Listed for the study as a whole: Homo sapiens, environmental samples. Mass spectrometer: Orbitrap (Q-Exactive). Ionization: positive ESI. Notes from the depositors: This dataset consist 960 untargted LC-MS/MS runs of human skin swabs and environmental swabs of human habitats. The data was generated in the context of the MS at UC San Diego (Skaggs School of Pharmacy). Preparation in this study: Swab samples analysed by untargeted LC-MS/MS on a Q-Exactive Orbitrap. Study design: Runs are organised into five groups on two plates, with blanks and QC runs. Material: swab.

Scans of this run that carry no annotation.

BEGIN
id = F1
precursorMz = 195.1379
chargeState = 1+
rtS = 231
         m/z     Relative
     79.0548           34
     81.0341           15
     81.0704          100
     83.0497           12
     83.0861           19
     89.0602           20
     91.0547           40
     93.0704           76
     95.0860           47
     97.0652           18
    105.0702           15
    107.0858           50
    109.0651           13
    109.1016           15
    111.0808           13
    117.0701           19
    119.0857           13
    121.1014           23
    131.0872           24
    133.1012           56
    135.0805           28
    135.1168           60
    137.0598           15
    149.1344           44
    151.1116           15
    159.1168           35
    177.1272           28
    195.1408           51
END

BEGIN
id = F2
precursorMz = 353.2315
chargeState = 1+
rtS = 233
         m/z     Relative
     76.0400            8
     79.0549            8
     81.0705           17
     83.0861            7
     93.0704           12
     95.0497           10
     95.0860           18
     97.0663            7
     99.0445           11
    105.0703           11
    107.0859           17
    109.0652           10
    109.1015           11
    111.0808            8
    119.0858           12
    121.1014           13
    123.0807           11
    125.0962            8
    131.0859            9
    133.1013           11
    135.0822            8
    137.0960            9
    145.1013           10
    147.1167            9
    149.0960           10
    157.1011            7
    159.1190            8
    353.2296          100
END

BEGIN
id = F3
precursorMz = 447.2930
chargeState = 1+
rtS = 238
         m/z     Relative
     81.0705           10
     83.0505            6
     89.0602            8
     91.0557            5
     93.0704            9
     95.0497            7
     95.0860           11
     99.0455            7
    105.0714            8
    107.0859           12
    109.0652            7
    109.1015            8
    111.0807            5
    119.0871           11
    121.1014            7
    123.0807            8
    125.0962           14
    131.0873            6
    133.1012            6
    135.0805            9
    137.0979            5
    145.1015            6
    147.1168            5
    149.0962            8
    161.0985            5
    227.1273           10
    413.2248            8
    447.2933          100
END

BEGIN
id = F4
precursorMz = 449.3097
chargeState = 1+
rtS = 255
         m/z     Relative
     79.0549           43
     81.0705           97
     83.0497           56
     93.0703           84
     95.0496           46
     95.0860           85
    105.0702           90
    107.0859          100
    109.0650           54
    109.1014           70
    119.0858           88
    121.0397           69
    121.1013           55
    123.0806           52
    125.0962           71
    131.0856           54
    133.1012           78
    135.0803           61
    139.0502           50
    145.1012           70
    147.1168           69
    149.0961           83
    157.1011           56
    159.1166           49
    161.0959           48
    163.1118           45
    171.1180           40
    227.1255           40
END

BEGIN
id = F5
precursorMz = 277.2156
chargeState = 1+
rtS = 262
         m/z     Relative
     79.0548           34
     81.0705           84
     91.0547           60
     93.0704           72
     95.0860           81
    105.0703           64
    107.0496           33
    107.0859           72
    109.0651           28
    109.1016           55
    117.0701           42
    119.0858           43
    121.1014           62
    123.0805           24
    123.1171           25
    131.0492          100
    131.0872           28
    132.0571           59
    133.1013           42
    135.1168           58
    137.0960           22
    145.1013           28
    147.1168           37
    149.1324           44
    159.1168           24
    161.1323           23
    233.1333           50
    237.0908           33
END

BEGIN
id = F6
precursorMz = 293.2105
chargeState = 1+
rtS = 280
         m/z     Relative
     79.0548           46
     81.0705           81
     83.0861           46
     91.0557           45
     93.0704           79
     95.0496           48
     95.0860          100
     99.0809           69
    105.0702           49
    107.0495           52
    107.0871           68
    109.1015           53
    111.0808           39
    119.0872           60
    121.1014           63
    123.0806           41
    133.1012           72
    135.1169           45
    137.0961           41
    147.1171           40
    149.0981           39
    151.1117           86
    159.1167           49
    161.0983           72
    163.1117           78
    177.1273           83
    275.2001           96
    277.2207           66
END

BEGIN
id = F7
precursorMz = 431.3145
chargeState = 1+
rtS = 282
         m/z     Relative
     81.0695            3
     89.0602            2
     93.0704            3
     95.0859            3
    105.0701            2
    107.0858            3
    109.1014            3
    119.0857            4
    121.0398            2
    125.0962            2
    133.0648           16
    133.1009            2
    134.0681            3
    135.0805            2
    187.1118            2
    254.2476           84
    255.2509           20
    298.2738          100
    299.2771           26
    300.2804            2
    415.2623            2
END

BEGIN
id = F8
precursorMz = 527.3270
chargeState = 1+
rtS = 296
         m/z     Relative
     79.0557           20
     81.0714           47
     83.0871           48
     87.0456           25
     87.0820           30
     89.0613           69
     93.0715           33
     95.0872           99
     97.1029           66
    107.0873           47
    109.1030           49
    111.0822           27
    119.0874           24
    123.0824           18
    125.0980          100
    133.0878           44
    135.0825           22
    153.0934           21
    175.0993           33
    185.1567           49
    189.1152           74
    199.1725           55
    213.1156           25
    227.1317           50
    355.2115           25
    369.2267           30
    385.2216           34
    527.3300           92
END

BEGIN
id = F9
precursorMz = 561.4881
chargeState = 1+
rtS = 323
         m/z     Relative
     79.0548            5
     81.0704           34
     83.0861           15
     89.0602           16
     93.0703           11
     95.0860           36
     97.1016           11
    105.0702            6
    107.0859           10
    109.1015           20
    119.0857            9
    121.1013           12
    123.1169           10
    133.0859            9
    133.1012            7
    135.1168           10
    145.1010            6
    149.0597            6
    149.1325            6
    159.1166            6
    163.0752            9
    173.1323            6
    307.2628            7
    321.2782            5
    525.4661            6
    543.4772           11
    544.4805            5
    561.4835          100
END

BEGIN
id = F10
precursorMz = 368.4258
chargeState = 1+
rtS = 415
         m/z     Relative
     85.0774            2
    147.1180            1
    368.4249          100
END

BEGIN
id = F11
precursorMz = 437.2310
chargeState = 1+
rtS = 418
         m/z     Relative
     85.1023            1
     89.0612            6
     90.9778            1
    133.0867            1
    152.9613            3
    195.1254            1
    268.2472            1
    274.9885            1
    437.2313          100
END

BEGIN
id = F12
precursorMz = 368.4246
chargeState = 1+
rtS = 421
         m/z     Relative
     85.0772            1
    368.4249          100
END
